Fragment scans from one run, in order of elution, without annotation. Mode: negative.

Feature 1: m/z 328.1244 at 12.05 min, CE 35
(139.0851 15.6), (160.9652 12.7), (200.1222 26.5), (244.2168 38.8), (255.9504 17.3), (257.0130 34.3), (284.2729 25.7), (310.0304 100.0), (311.2039 31.8)

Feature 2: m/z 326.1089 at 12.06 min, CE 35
(146.1429 11.6), (163.0657 12.6), (183.1594 100.0), (187.2224 5.0), (193.9766 32.0), (196.8299 31.3), (199.2045 15.8), (212.0686 7.1), (239.9698 13.5)

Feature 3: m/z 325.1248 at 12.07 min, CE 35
(126.9680 8.3), (144.9814 100.0)

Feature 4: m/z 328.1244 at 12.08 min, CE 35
(127.9723 7.8), (145.0269 23.1), (146.0343 100.0)

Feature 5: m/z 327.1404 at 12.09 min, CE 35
(127.0240 5.1), (145.0401 100.0)

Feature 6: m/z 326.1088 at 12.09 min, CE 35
(183.0507 100.0), (193.1938 4.4), (197.0909 24.5), (228.0862 7.6)

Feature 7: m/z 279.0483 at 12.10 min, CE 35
(78.9204 4.5), (96.8639 100.0)

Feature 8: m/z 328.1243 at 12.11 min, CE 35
(127.9659 8.6), (145.0740 11.9), (145.9899 100.0)

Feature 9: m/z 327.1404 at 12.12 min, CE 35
(127.0934 6.4), (144.9870 100.0)

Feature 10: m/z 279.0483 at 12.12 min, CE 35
(78.8033 2.1), (96.9052 100.0)

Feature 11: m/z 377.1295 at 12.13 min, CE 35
(176.9585 3.7), (178.9807 6.0), (195.0499 100.0), (341.0510 4.3), (359.0081 3.8)

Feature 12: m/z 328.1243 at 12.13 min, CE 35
(113.0326 2.5), (127.0190 7.5), (128.0736 6.7), (128.9875 4.4), (144.9756 100.0), (146.0055 76.0), (146.9866 60.7), (192.9809 3.0), (256.9857 2.3), (311.0164 14.2)

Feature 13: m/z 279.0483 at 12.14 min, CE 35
(96.9195 100.0)

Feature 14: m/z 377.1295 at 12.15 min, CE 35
(195.0233 100.0), (280.8620 5.8), (341.2397 4.0), (359.1493 7.5)

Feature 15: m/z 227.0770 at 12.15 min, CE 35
(181.0199 100.0)

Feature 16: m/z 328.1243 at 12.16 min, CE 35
(127.0942 5.1), (127.9931 3.1), (129.0861 6.2), (145.0616 100.0), (145.9880 70.6), (147.0324 74.0), (311.1125 14.9)

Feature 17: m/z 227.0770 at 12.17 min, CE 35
(181.0186 100.0)

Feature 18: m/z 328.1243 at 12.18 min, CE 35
(108.9467 2.7), (127.0063 9.3), (127.9888 10.6), (128.9417 4.5), (144.9728 96.9), (146.0888 94.6), (146.9575 100.0), (193.1335 2.8), (256.9181 4.0), (310.9539 9.2)

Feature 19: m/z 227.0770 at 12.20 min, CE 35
(181.0056 100.0)

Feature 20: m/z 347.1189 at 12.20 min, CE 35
(164.9766 15.7), (303.0656 3.4), (311.0480 7.3), (312.1442 10.3), (329.1677 100.0)

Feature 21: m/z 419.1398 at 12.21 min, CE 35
(161.0595 12.1), (227.8428 13.7), (237.0515 26.8), (272.2139 5.4), (284.9538 15.7), (299.3062 12.1), (337.7768 23.0), (400.2563 32.7), (401.2567 100.0)

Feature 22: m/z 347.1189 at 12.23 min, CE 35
(165.0738 20.1), (302.9833 3.3), (311.0068 20.2), (312.0839 6.2), (329.0951 100.0)

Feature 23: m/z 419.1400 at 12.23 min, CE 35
(143.0119 22.1), (237.0120 100.0), (257.0588 8.9), (289.8975 16.9), (329.2742 11.4), (330.9808 12.0), (383.1440 25.7), (401.1779 75.2)

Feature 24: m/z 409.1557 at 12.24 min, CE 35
(179.0390 26.1), (184.0688 33.8), (186.1582 52.6), (187.1866 50.7), (197.1270 22.5), (254.0739 100.0), (272.1342 42.5), (311.2147 21.5), (378.3532 22.7), (391.2664 48.1)

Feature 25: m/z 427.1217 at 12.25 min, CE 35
(216.8675 45.0), (245.1707 34.8), (265.1881 68.5), (321.0285 57.2), (337.2224 25.6), (339.1071 43.0), (348.9759 18.2), (367.2331 18.0), (383.4391 69.7), (408.8262 100.0)

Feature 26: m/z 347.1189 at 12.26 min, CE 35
(164.9620 12.3), (303.2303 2.4), (311.1440 12.7), (312.0426 9.3), (329.0835 100.0)

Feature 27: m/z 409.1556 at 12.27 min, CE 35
(186.0324 17.7), (187.1246 22.1), (229.1371 24.0), (254.0446 63.9), (272.0188 100.0), (280.3130 31.8), (311.0178 57.9), (357.3635 31.2), (391.1080 75.8), (391.7393 16.2)

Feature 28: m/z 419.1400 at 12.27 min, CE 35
(223.0069 35.7), (237.2342 42.8), (256.2194 13.2), (299.0035 18.7), (304.9372 25.7), (339.3558 24.5), (375.3194 48.7), (382.2607 100.0), (400.7179 14.3), (402.3161 14.4)

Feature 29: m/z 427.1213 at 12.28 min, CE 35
(245.2994 29.2), (246.2286 37.4), (247.1266 18.5), (249.0182 6.2), (304.2531 21.1), (321.0918 100.0), (328.9679 8.8), (338.9570 60.7), (347.0187 17.4), (409.2546 60.9)

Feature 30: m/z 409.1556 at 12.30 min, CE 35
(187.0132 80.2), (236.0407 43.5), (253.9927 49.8), (272.2190 50.8), (280.3130 20.3), (289.1622 68.5), (299.0782 25.0), (347.2252 22.9), (378.3308 100.0), (391.3498 79.3)

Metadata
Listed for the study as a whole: Petroselinum crispum, blank sample
Acquired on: LTQ-FT (Thermo Fisher Scientific)
Sample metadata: treatment: cultivation shelf grown, 34S labeled; cultivar: Paramount; organism: Petroselinum crispum
Title: LC-MS analysis of parsley
